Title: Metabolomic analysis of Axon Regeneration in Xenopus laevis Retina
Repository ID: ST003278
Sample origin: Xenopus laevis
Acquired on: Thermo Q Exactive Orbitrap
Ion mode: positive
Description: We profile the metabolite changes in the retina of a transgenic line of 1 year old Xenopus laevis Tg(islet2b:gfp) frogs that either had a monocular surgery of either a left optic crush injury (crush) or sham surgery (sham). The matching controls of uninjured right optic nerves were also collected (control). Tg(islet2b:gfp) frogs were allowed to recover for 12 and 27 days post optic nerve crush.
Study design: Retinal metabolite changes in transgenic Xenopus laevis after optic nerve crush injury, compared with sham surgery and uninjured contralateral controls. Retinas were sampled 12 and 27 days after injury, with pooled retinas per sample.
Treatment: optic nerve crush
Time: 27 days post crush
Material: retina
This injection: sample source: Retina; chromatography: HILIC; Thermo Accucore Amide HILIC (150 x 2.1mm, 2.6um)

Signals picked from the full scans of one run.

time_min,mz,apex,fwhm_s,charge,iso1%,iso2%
4.62,256.299,1.4e5,4,-,-,-
4.62,342.336,1.4e5,4,-,-,-
4.62,139.123,1.3e5,4,-,-,-
4.62,79.990,1.3e5,4,-,-,-
4.69,97.076,1.1e6,3,-,-,-
4.69,88.112,1.0e6,3,-,-,-
4.69,79.990,1.0e6,5,-,-,-
4.69,87.100,4.9e5,3,-,-,-
4.69,95.061,4.4e5,5,-,-,-
4.69,75.100,4.2e5,3,-,-,-
4.69,353.144,3.4e5,8,1,28,-
4.69,85.076,3.2e5,4,-,-,-
4.69,81.045,2.8e5,4,-,-,-
4.69,196.206,2.1e5,6,1,20,-
4.69,100.112,2.1e5,3,-,-,-
4.69,208.039,1.9e5,5,-,-,-
4.69,182.190,1.7e5,7,-,-,-
4.69,181.988,1.5e5,8,-,-,-
4.69,123.079,1.3e5,6,-,-,-
4.71,87.092,1.7e5,9,-,-,-
4.74,332.330,1.1e6,6,1,29,-
4.74,273.166,9.4e5,4,1,12,-
4.74,352.181,7.8e5,6,1,26,-
4.74,125.107,7.2e5,6,-,-,-
4.74,168.113,7.2e5,4,-,-,-
4.74,337.145,7.1e5,6,1,15,-
4.74,414.336,6.3e5,8,1,29,-
4.74,298.310,6.2e5,4,-,-,-
4.74,114.111,6.2e5,4,-,-,-
4.74,279.093,5.2e5,5,-,-,-
4.74,304.299,4.8e5,6,1,27,-
4.74,164.128,4.8e5,4,-,-,-
4.74,282.315,4.7e5,4,1,24,-
4.74,263.088,4.4e5,6,1,23,-
4.74,226.951,4.0e5,4,-,-,-
4.74,256.299,4.0e5,6,-,-,-
4.74,217.104,3.9e5,6,-,-,-
4.74,146.117,3.9e5,8,-,-,-
4.74,313.198,3.9e5,4,-,-,-
4.74,118.123,3.8e5,6,-,-,-
4.74,196.144,3.4e5,4,-,-,-
4.74,205.079,3.2e5,5,-,-,-
4.74,261.130,3.2e5,7,-,-,-
4.74,305.156,3.1e5,4,-,-,-
4.74,139.123,3.0e5,7,-,-,-
4.74,342.336,3.0e5,6,-,-,-
4.74,360.361,2.7e5,8,1,28,-
4.74,193.133,2.5e5,8,-,-,-
4.74,130.159,2.5e5,6,-,-,-
4.74,158.154,2.5e5,7,-,-,-
4.74,116.107,2.5e5,7,-,-,-
4.74,532.383,2.5e5,5,-,-,-
4.74,132.102,2.4e5,5,-,-,-
4.74,141.138,2.4e5,7,-,-,-
4.74,389.177,2.4e5,7,-,-,-
4.74,521.334,2.4e5,4,-,-,-
4.74,182.128,2.3e5,7,-,-,-
4.74,349.182,2.3e5,5,-,-,-
4.74,246.206,2.3e5,7,-,-,-
4.74,331.208,2.3e5,8,-,-,-
4.74,277.113,2.2e5,4,1,11,-
4.74,141.102,2.1e5,5,-,-,-
4.74,324.150,2.0e5,6,-,-,-
4.74,255.156,2.0e5,4,-,-,-
4.74,153.138,2.0e5,7,-,-,-
4.74,300.325,1.9e5,7,1,28,-
4.74,368.351,1.8e5,9,-,-,-
4.74,278.066,1.8e5,8,-,-,-
4.74,169.133,1.8e5,9,-,-,-
4.74,620.435,1.7e5,12,1,35,-
4.74,363.161,1.7e5,5,-,-,-
4.74,319.136,1.7e5,8,-,-,-
4.74,308.242,1.7e5,8,-,-,-
4.74,576.409,1.6e5,8,-,-,-
4.74,302.195,1.6e5,8,-,-,-
4.74,493.312,1.6e5,7,-,-,-
4.74,210.133,1.6e5,6,-,-,-
4.74,537.338,1.6e5,7,-,-,-
4.74,294.938,1.6e5,7,-,-,-
4.74,340.320,1.6e5,9,-,-,-
4.74,393.208,1.5e5,5,-,-,-
4.74,391.192,1.5e5,8,-,-,-
4.74,338.141,1.5e5,8,-,-,-
4.74,144.982,1.5e5,6,-,-,-
4.74,167.154,1.4e5,8,-,-,-
4.74,581.364,1.4e5,5,-,-,-
4.74,375.161,1.4e5,9,-,-,-
4.74,127.123,1.3e5,6,-,-,-
4.74,337.240,1.3e5,8,-,-,-
4.74,129.102,1.3e5,9,-,-,-
4.74,664.461,1.3e5,7,-,-,-
4.86,86.097,9.3e5,4,1,5,-
4.86,74.097,8.4e5,5,1,5,-
4.86,284.330,6.4e5,4,1,21,-
4.86,203.223,6.0e5,4,1,12,-
4.86,202.180,4.8e5,4,-,-,-
4.86,111.092,3.7e5,4,-,-,-
4.86,102.092,2.4e5,4,-,-,-
4.86,102.128,2.4e5,4,1,7,-
4.86,273.167,2.1e5,4,1,11,-
4.86,332.330,1.9e5,4,1,22,-
4.86,168.113,1.8e5,4,-,-,-
4.86,337.146,1.7e5,4,-,-,-
4.86,83.061,1.7e5,4,-,-,-
4.86,352.182,1.3e5,4,-,-,-
4.86,125.107,1.3e5,4,-,-,-
4.93,202.180,8.6e5,7,1,12,-
4.93,88.113,6.1e5,6,-,-,-
4.93,79.990,5.7e5,7,-,-,-
4.93,168.113,3.4e5,4,-,-,-
4.93,217.104,3.3e5,7,1,9,-
4.93,75.100,2.9e5,6,-,-,-
4.93,352.182,2.4e5,4,1,18,-
4.93,313.198,2.1e5,8,-,-,-
4.93,305.156,1.7e5,9,-,-,-
4.93,261.130,1.5e5,7,-,-,-
4.93,226.951,1.5e5,6,-,-,-
4.93,100.112,1.4e5,8,-,-,-
4.93,158.154,1.3e5,9,-,-,-
4.93,196.206,1.3e5,8,1,20,-
4.93,278.066,1.3e5,6,2,25,-
4.93,205.079,1.3e5,5,-,-,-
4.97,83.061,1.1e6,5,1,6,-
4.97,273.167,4.9e5,7,1,14,-
4.97,125.107,3.5e5,7,1,9,-
4.97,95.061,2.4e5,4,-,-,-
4.97,298.310,2.1e5,6,1,18,-
4.97,282.315,1.8e5,6,1,18,-
4.97,118.123,1.6e5,6,1,9,-
4.97,353.145,1.5e5,8,-,-,-
4.97,121.974,1.3e5,6,-,-,-
4.97,255.156,1.3e5,8,-,-,-
4.97,342.336,1.3e5,7,1,22,-
4.97,81.045,1.3e5,6,-,-,-
4.98,146.117,2.1e5,6,-,-,-
4.98,263.088,1.7e5,6,1,18,-
4.98,304.299,1.6e5,6,-,-,-
4.98,256.299,1.5e5,7,1,22,-
5.00,168.113,5.5e5,3,1,9,-
5.00,332.330,4.0e5,7,-,-,-
5.00,196.144,3.9e5,3,1,13,-
5.00,337.146,2.9e5,7,-,-,-
5.00,414.336,2.8e5,8,-,-,-
5.00,279.093,2.0e5,7,-,-,-
5.00,132.102,1.9e5,5,-,-,-
5.00,141.102,1.9e5,8,-,-,-
5.00,164.128,1.8e5,7,-,-,-
5.00,182.129,1.7e5,6,-,-,-
5.00,144.982,1.5e5,6,-,-,-
5.00,169.133,1.4e5,8,-,-,-
5.00,210.133,1.3e5,8,-,-,-
5.00,179.148,1.3e5,4,-,-,-
5.09,203.223,6.0e5,8,1,11,1
5.09,284.330,2.4e5,4,1,21,-
5.11,105.043,2.1e5,3,-,-,-
5.12,105.043,2.5e5,10,-,-,-
5.18,104.107,8.1e5,4,1,2,-
5.25,79.990,5.2e5,4,1,2,8
5.25,105.042,2.9e5,4,-,-,-
5.25,86.097,1.6e5,4,1,6,-
5.25,74.097,1.5e5,4,1,3,-
5.25,113.107,1.4e5,4,1,6,-
5.32,79.990,1.8e5,3,-,-,-
5.32,105.042,1.6e5,6,-,-,-
5.39,203.223,1.1e6,3,1,0,-
5.39,86.097,4.7e5,4,-,-,-
5.39,113.107,4.6e5,3,1,8,-
5.39,74.097,3.6e5,4,-,-,-
5.39,284.330,2.5e5,3,1,25,-
5.39,102.092,1.6e5,4,-,-,-
5.39,83.061,1.3e5,4,-,-,-
5.40,138.122,2.3e5,3,1,5,4
5.46,79.990,7.6e5,4,-,-,-
5.46,86.097,6.5e5,4,1,5,-
5.46,102.092,2.2e5,4,-,-,-
5.58,203.223,6.2e5,6,1,10,1
5.58,79.990,1.6e5,4,-,-,-
5.75,203.223,3.8e5,4,1,10,-
5.82,203.223,6.3e5,3,1,10,-
5.82,79.990,2.8e5,4,-,-,-
5.91,203.223,7.7e5,4,1,0,1
5.91,79.990,2.4e5,4,-,-,-
5.91,113.107,1.7e5,4,-,-,-
5.91,86.097,1.5e5,4,1,5,-
5.91,74.097,1.3e5,4,-,-,-
5.96,104.107,5.1e5,4,-,-,-
6.00,203.223,5.2e5,5,1,11,-
6.00,74.097,1.9e5,5,1,5,-
6.00,79.990,1.8e5,4,-,-,-
6.00,86.097,1.5e5,4,1,5,-
6.03,132.077,1.4e5,5,-,-,-
6.12,113.107,4.1e5,12,-,-,-
6.12,79.990,2.0e5,4,-,-,-
6.21,86.097,2.6e5,4,1,6,-
6.21,102.092,1.7e5,4,1,6,-
6.21,79.990,1.6e5,4,-,-,-
6.21,105.111,1.5e5,4,1,4,-
6.22,132.077,5.1e5,3,1,4,-
6.22,113.107,4.4e5,6,1,7,-
6.22,154.058,2.4e5,13,1,4,-
